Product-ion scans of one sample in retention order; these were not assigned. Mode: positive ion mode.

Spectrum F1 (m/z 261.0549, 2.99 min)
[56.9653, 10] [85.9068, 4] [106.1367, 5] [118.9208, 5] [158.0603, 10] [174.0230, 6] [192.0333, 11] [215.0494, 11] [220.7825, 5] [243.0464, 8] [256.9398, 6] [261.0546, 100]

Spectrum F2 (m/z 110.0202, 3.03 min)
[67.0549, 16] [69.0453, 3] [72.9377, 2] [77.9992, 17] [79.0546, 3] [81.0704, 4] [81.9123, 2] [82.0840, 2] [87.0042, 100] [96.0094, 4] [105.0042, 3]

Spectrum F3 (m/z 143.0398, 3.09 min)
[60.9582, 4] [60.9869, 2] [70.0130, 3] [78.9973, 6] [79.0182, 13] [84.9599, 13] [88.0233, 6] [97.0078, 25] [102.0131, 8] [102.9706, 2] [120.0238, 100]

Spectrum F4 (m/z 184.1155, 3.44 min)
[60.9582, 37] [61.0108, 6] [64.9143, 3] [77.0057, 4] [79.0212, 7] [81.0702, 17] [84.9599, 100] [93.0367, 14] [95.0157, 37] [101.9842, 15] [102.9702, 6] [118.9676, 6] [119.9610, 4] [119.9949, 7] [125.9862, 5] [131.9745, 3] [143.9967, 6] [151.9623, 4] [161.0996, 33] [162.0081, 7]

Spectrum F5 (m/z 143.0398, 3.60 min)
[60.9581, 6] [60.9870, 3] [70.0129, 4] [78.9972, 7] [79.0181, 23] [84.9599, 12] [88.0233, 9] [97.0077, 24] [102.0131, 8] [102.9703, 2] [120.0237, 100]

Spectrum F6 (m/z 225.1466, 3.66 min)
[57.9485, 4] [84.9599, 22] [101.9500, 24] [102.9083, 5] [143.9975, 11] [160.9874, 28] [162.0071, 39] [225.1470, 100]

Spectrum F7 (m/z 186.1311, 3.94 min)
[61.0109, 62] [74.0782, 18] [74.0967, 27] [79.0214, 72] [84.9599, 100] [88.0217, 41] [93.0368, 34] [95.0159, 21] [145.1048, 40] [163.1150, 91]

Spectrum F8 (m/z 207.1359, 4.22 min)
[84.9599, 100] [102.9704, 14] [120.9810, 4] [125.9864, 17] [143.9970, 26] [162.0074, 3] [207.1361, 2]

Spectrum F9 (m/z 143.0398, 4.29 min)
[56.9653, 3] [60.9582, 10] [60.9869, 3] [70.0129, 7] [78.9973, 6] [79.0181, 34] [84.9599, 11] [88.0233, 15] [97.0077, 27] [102.0131, 7] [102.9702, 2] [120.0237, 100] [143.0398, 3]

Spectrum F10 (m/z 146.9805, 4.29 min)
[51.9484, 2] [64.9278, 21] [64.9551, 5] [87.9558, 3] [91.0543, 4] [93.9900, 2] [97.0075, 11] [105.0698, 3] [105.9539, 6] [122.0195, 22] [123.0228, 11] [123.9645, 100] [124.0151, 90] [130.0294, 4] [142.0258, 13]

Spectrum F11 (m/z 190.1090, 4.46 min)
[119.0494, 100] [120.0528, 3] [128.0195, 5] [133.0654, 6] [169.9907, 11]

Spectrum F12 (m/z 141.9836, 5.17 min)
[56.9428, 2] [56.9653, 9] [58.9611, 3] [59.9308, 8] [60.0449, 2] [60.9583, 17] [70.0130, 19] [72.9376, 6] [75.1001, 6] [78.9974, 7] [79.0182, 95] [88.0234, 44] [97.0077, 24] [100.0245, 2] [102.0133, 10] [113.9638, 7] [118.9676, 55] [120.0238, 100]

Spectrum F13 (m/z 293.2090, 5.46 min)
[118.1243, 6] [228.9204, 6] [293.2100, 100]

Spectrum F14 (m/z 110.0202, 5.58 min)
[69.0452, 3] [72.9374, 4] [77.9991, 15] [87.0043, 100] [88.0045, 2] [90.9478, 2] [96.0095, 9]

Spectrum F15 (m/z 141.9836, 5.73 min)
[56.9428, 3] [56.9653, 9] [58.9611, 4] [59.9309, 17] [60.0450, 3] [60.9582, 24] [69.8913, 2] [70.0130, 16] [72.9375, 11] [74.0968, 3] [75.1002, 3] [78.9976, 4] [79.0182, 100] [83.0859, 3] [88.0233, 41] [90.9480, 4] [97.0077, 22] [100.0246, 3] [100.9569, 3] [101.0708, 3] [101.9498, 3] [102.0134, 10] [113.9642, 5] [118.9677, 82] [120.0238, 97] [131.9743, 3]

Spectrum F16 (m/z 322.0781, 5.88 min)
[91.0575, 2] [266.9992, 3] [281.0515, 11] [283.0305, 14] [299.0619, 100] [300.0621, 13]

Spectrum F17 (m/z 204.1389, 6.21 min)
[72.9374, 4] [90.9478, 3] [112.9667, 3] [113.9639, 100] [131.9745, 33] [139.9824, 3] [154.9907, 7] [204.1389, 73]

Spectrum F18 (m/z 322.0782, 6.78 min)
[267.0001, 3] [281.0517, 11] [283.0303, 7] [299.0616, 100] [300.0616, 13]

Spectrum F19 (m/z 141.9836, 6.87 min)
[56.9653, 9] [59.9308, 7] [60.0450, 2] [60.9582, 11] [70.0130, 19] [72.9376, 5] [75.1001, 4] [79.0182, 100] [88.0234, 43] [118.9676, 31] [120.0239, 10]

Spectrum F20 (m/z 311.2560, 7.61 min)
[69.0704, 11] [83.0858, 10] [95.0858, 6] [109.1014, 10] [311.2560, 100]

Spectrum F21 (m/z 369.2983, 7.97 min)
[67.1006, 4] [86.0605, 8] [121.8919, 5] [121.9531, 6] [177.7800, 6] [303.7093, 6] [369.2980, 100]

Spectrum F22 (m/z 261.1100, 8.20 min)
[71.1395, 28] [74.2177, 30] [77.4214, 27] [83.5647, 25] [171.7312, 29] [230.6202, 31] [252.7208, 30] [261.1079, 100]

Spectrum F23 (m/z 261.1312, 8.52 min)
[52.0666, 4] [56.0086, 3] [57.0703, 4] [58.0657, 5] [136.9806, 5] [138.8624, 4] [201.8223, 5] [237.9866, 5] [261.1319, 100]

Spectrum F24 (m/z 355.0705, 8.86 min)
[61.0109, 25] [73.0471, 35] [75.0266, 12] [77.0057, 9] [77.9590, 5] [79.0210, 16] [91.0574, 100] [93.0367, 9] [95.0160, 39] [117.0731, 31] [131.0890, 19] [205.9506, 5] [285.0096, 45] [308.8997, 7] [313.2903, 9] [331.3037, 7] [355.0693, 44]

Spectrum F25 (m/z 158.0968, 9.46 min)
[57.0703, 3] [85.0253, 1] [102.0913, 12] [117.9600, 2] [158.0967, 100]

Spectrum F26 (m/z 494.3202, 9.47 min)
[55.0330, 4] [57.0706, 26] [101.1107, 4] [253.0423, 67] [309.1053, 58] [310.1097, 5] [365.1676, 100] [421.2328, 37]

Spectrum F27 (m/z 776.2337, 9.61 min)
[73.0472, 40] [91.0575, 100] [114.0733, 4] [149.0450, 10] [167.0556, 33] [223.0641, 32] [225.0435, 24] [239.0950, 7] [281.0508, 10] [285.0099, 55] [286.0108, 3] [297.0834, 8] [299.0618, 78] [300.0610, 9] [303.0179, 3] [341.0199, 3] [342.9995, 3] [344.9772, 3] [355.0264, 3] [355.0705, 90] [356.0720, 10] [359.0291, 47] [360.0274, 4] [371.1021, 19] [372.0993, 2] [373.0812, 8] [429.0901, 20] [430.0084, 2] [430.0905, 2]

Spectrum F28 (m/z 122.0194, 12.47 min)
[60.9869, 3] [62.9295, 2] [78.9974, 6] [79.0183, 1] [84.9599, 15] [87.9535, 1] [91.0419, 1] [97.0078, 25] [99.0034, 5] [100.0244, 1] [102.9706, 2] [104.0088, 3] [120.0238, 2] [122.0194, 100]

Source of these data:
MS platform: Q Exactive
Preparation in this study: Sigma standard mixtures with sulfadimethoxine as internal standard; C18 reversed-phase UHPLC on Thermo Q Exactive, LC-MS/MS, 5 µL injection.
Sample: run type: standard; material: Sigma chemical standard mixture; method: C18 reversed-phase UHPLC, Q Exactive, LC-MS/MS
Title: ONR - Primary - Standards
MassIVE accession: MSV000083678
